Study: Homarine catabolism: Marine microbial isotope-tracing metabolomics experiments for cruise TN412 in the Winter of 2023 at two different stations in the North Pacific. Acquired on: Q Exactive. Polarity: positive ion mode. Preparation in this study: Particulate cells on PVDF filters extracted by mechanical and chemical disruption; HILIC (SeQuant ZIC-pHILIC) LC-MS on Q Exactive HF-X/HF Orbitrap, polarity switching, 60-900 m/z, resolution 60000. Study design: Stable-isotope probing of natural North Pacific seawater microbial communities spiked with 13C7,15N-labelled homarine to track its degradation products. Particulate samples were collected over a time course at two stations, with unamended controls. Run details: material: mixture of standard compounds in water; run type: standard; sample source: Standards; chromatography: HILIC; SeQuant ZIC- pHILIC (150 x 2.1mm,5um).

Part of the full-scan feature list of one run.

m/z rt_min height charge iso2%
139.112 16.28 2.0e4 - -
197.995 16.31 4.0e4 - -
124.004 16.31 3.2e4 - -
255.985 16.31 2.1e4 - -
396.970 16.32 5.2e4 - -
229.072 16.32 3.0e4 - -
439.995 16.32 2.1e4 - -
336.326 16.34 2.7e4 - -
604.895 16.34 2.4e4 - -
113.060 16.34 2.2e4 - -
154.948 16.34 2.1e4 - -
95.546 16.34 2.1e4 - -
216.095 16.35 7.0e4 - -
603.894 16.35 2.7e4 - -
112.087 16.37 2.7e4 - -
151.112 16.37 2.6e4 - -
89.108 16.37 2.2e4 - -
544.939 16.38 3.1e4 - -
186.185 16.38 2.7e4 - -
280.999 16.38 2.5e4 - -
496.918 16.38 2.2e4 - -
157.979 16.40 3.0e4 - -
126.035 16.40 2.3e4 - -
382.130 16.40 2.3e4 - -
733.852 16.40 2.2e4 - -
156.983 16.40 2.2e4 - -
285.974 16.40 2.2e4 - -
150.027 16.41 3.3e4 - -
327.001 16.41 2.6e4 - -
240.986 16.41 2.4e4 - -
94.546 16.46 7.7e4 - -
126.091 16.46 2.1e4 - -
125.107 16.46 2.1e4 - -
171.102 16.48 3.5e4 - -
119.036 16.48 2.4e4 - -
77.039 16.49 6.3e4 - -
93.041 16.51 3.1e4 - -
84.056 16.51 2.4e4 - -
710.879 16.51 2.3e4 - -
99.041 16.51 2.1e4 - -
